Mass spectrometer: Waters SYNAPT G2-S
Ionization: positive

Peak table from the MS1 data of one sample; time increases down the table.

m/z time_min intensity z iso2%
654.215 9.93 2.6e2 - -
625.365 9.93 1.9e2 - -
626.483 9.95 9.2e2 - -
453.173 9.98 7.7e2 - -
341.166 9.98 5.2e2 - -
182.036 9.98 4.0e2 - -
420.237 9.98 3.3e2 - -
536.102 9.98 3.1e2 - -
180.105 9.98 3.0e2 - -
353.212 9.98 2.7e2 - -
183.032 9.98 2.6e2 - -
258.066 9.98 2.3e2 - -
215.018 9.98 2.2e2 - -
495.115 9.99 4.4e2 - -
789.602 9.99 4.2e2 - -
132.102 9.99 3.1e2 - -
1006.356 9.99 2.1e2 - -
181.014 9.99 1.9e2 - -
181.170 10.01 5.7e2 - -
138.009 10.01 4.4e2 - -
627.487 10.01 3.2e2 - -
326.378 10.01 2.3e2 - -
211.993 10.01 2.0e2 - -
194.997 10.01 1.9e2 - -
252.091 10.03 6.6e2 - -
790.393 10.03 4.4e2 - -
254.111 10.03 4.2e2 - -
330.106 10.03 3.9e2 - -
170.129 10.03 3.8e2 - -
598.314 10.03 3.7e2 - -
408.223 10.03 3.0e2 - -
615.228 10.03 2.9e2 - -
1036.378 10.03 2.9e2 - -
690.290 10.03 2.7e2 - -
281.102 10.03 2.3e2 - -
641.329 10.03 1.9e2 - -
558.420 10.04 7.7e2 - -
811.452 10.04 3.7e2 - -
576.329 10.04 3.5e2 - -
391.191 10.04 2.1e2 - -
344.232 10.04 2.0e2 - -
767.423 10.06 4.3e2 2 -
789.437 10.06 3.4e2 - -
342.243 10.06 3.4e2 - -
670.200 10.06 3.0e2 - -
212.056 10.08 7.8e2 - -
280.097 10.08 6.2e2 - -
377.191 10.10 5.3e2 - -
632.258 10.10 3.8e2 - -
552.080 10.10 3.4e2 - -
281.247 10.10 2.2e2 - -
551.074 10.11 5.4e2 - -
388.213 10.11 2.9e2 - -
489.132 10.13 6.5e2 - -
208.975 10.13 3.4e2 - -
183.014 10.13 2.6e2 - -
283.117 10.13 1.8e2 - -
376.200 10.15 4.3e2 - -
199.181 10.15 3.2e2 - -
297.112 10.15 3.2e2 - -
361.173 10.15 2.7e2 - -
1139.844 10.16 2.6e2 - -
495.084 10.16 2.4e2 - -
653.181 10.16 2.1e2 - -
152.024 10.18 3.6e2 - -
496.114 10.18 3.3e2 - -
166.035 10.18 1.9e2 - -
133.102 10.18 1.8e2 - -
465.377 10.20 5.9e2 - -
215.002 10.20 2.4e2 - -
625.363 10.20 2.2e2 - -
1007.347 10.20 2.0e2 - -
613.230 10.22 8.2e2 - -
574.921 10.22 7.2e2 - -
165.071 10.22 2.9e2 - -
185.030 10.22 2.8e2 - -
138.012 10.22 2.5e2 - -
495.114 10.24 8.2e2 - -
341.158 10.24 7.7e2 - -
319.930 10.24 6.9e2 - -
407.228 10.24 6.6e2 - -
417.132 10.24 5.4e2 - -
315.280 10.24 4.9e2 - -
297.057 10.24 4.8e2 - -
274.006 10.24 4.4e2 - -
320.922 10.24 3.8e2 - -
1138.830 10.24 3.6e2 - -
196.993 10.24 3.4e2 - -
330.252 10.24 3.1e2 - -
314.076 10.24 2.5e2 - -
473.101 10.24 2.3e2 - -
376.979 10.26 7.0e2 - -
744.585 10.26 5.4e2 - -
257.104 10.26 3.2e2 - -
169.015 10.26 3.1e2 - -
394.207 10.28 5.6e2 - -
631.263 10.28 3.1e2 - -
355.153 10.28 2.9e2 - -
277.215 10.28 2.9e2 - -
159.061 10.28 1.7e2 - -
195.185 10.30 8.0e2 - -
238.075 10.30 7.4e2 - -
1035.393 10.30 6.2e2 - -
357.065 10.30 3.1e2 - -
256.977 10.30 2.7e2 - -
212.988 10.30 2.7e2 - -
497.117 10.30 1.9e2 - -
438.141 10.31 6.6e2 - -
385.236 10.31 3.4e2 - -
158.190 10.31 3.0e2 - -
228.057 10.31 2.8e2 - -
283.117 10.31 2.4e2 - -
629.291 10.33 7.9e2 - -
413.229 10.33 4.3e2 - -
258.280 10.33 4.1e2 - -
1188.512 10.33 3.7e2 - -
279.231 10.33 2.5e2 - -
340.229 10.35 7.6e2 - -
422.354 10.35 5.8e2 - -
255.980 10.35 5.3e2 - -
318.054 10.35 4.9e2 - -
1036.381 10.35 4.5e2 - -
361.364 10.35 2.7e2 - -
239.021 10.35 2.6e2 - -
180.034 10.36 8.9e2 - -
347.115 10.36 4.7e2 - -
536.105 10.36 3.9e2 - -
978.725 10.36 3.1e2 - -
832.631 10.38 6.7e2 - -
613.309 10.38 5.3e2 - -
183.013 10.38 3.8e2 - -
361.169 10.38 3.6e2 - -
417.159 10.38 3.5e2 - -
195.050 10.38 3.2e2 - -
376.203 10.38 2.9e2 - -
271.100 10.38 2.6e2 - -
179.002 10.38 2.5e2 - -
242.191 10.38 2.2e2 - -
578.243 10.38 2.2e2 - -
494.113 10.40 8.5e2 - -
167.993 10.40 6.6e2 - -
450.163 10.40 6.5e2 - -
246.098 10.40 6.5e2 - -
877.662 10.40 5.5e2 - -
360.255 10.40 4.0e2 - -
554.248 10.42 3.2e2 - -
375.019 10.42 2.9e2 - -
133.086 10.42 2.5e2 - -
653.184 10.42 2.3e2 - -
1035.382 10.43 7.8e2 - -
220.060 10.43 7.5e2 - -
343.229 10.43 6.9e2 - -
376.258 10.43 6.1e2 - -
268.995 10.43 5.9e2 - -
654.216 10.43 5.0e2 - -
479.110 10.43 4.3e2 - -
635.210 10.43 4.0e2 - -
326.380 10.43 2.7e2 - -
473.105 10.43 2.3e2 - -
297.059 10.43 2.0e2 - -
454.172 10.45 8.2e2 - -
640.331 10.45 7.5e2 1 -
1020.372 10.45 4.7e2 - -
215.019 10.45 3.2e2 - -
429.129 10.45 3.1e2 - -
246.993 10.45 2.7e2 - -
350.089 10.47 6.7e2 - -
1138.835 10.47 4.9e2 - -
361.175 10.47 4.8e2 - -
687.308 10.47 3.5e2 - -
540.225 10.47 3.4e2 - -
515.121 10.47 3.1e2 - -
151.097 10.47 3.0e2 - -
485.201 10.47 3.0e2 - -
906.652 10.47 2.7e2 - -
464.355 10.47 2.6e2 - -
631.260 10.48 6.1e2 - -
478.134 10.48 5.7e2 - -
374.981 10.48 4.7e2 - -
306.244 10.48 4.0e2 - -
652.176 10.48 3.2e2 - -
255.994 10.48 2.9e2 - -
199.181 10.48 2.8e2 - -
135.062 10.51 8.6e2 - -
495.113 10.51 8.5e2 - -
417.136 10.51 8.1e2 - -
614.228 10.51 7.9e2 - -
214.967 10.51 7.4e2 - -
751.238 10.51 6.6e2 - -
254.996 10.51 6.4e2 - -
230.980 10.51 6.3e2 - -
615.231 10.51 5.7e2 - -
231.994 10.51 5.5e2 - -
195.122 10.51 4.3e2 - -
236.168 10.51 4.2e2 - -
347.118 10.51 3.9e2 - -
277.216 10.51 3.8e2 - -
185.029 10.51 3.6e2 - -
325.217 10.51 2.8e2 - -
342.245 10.51 2.4e2 - -
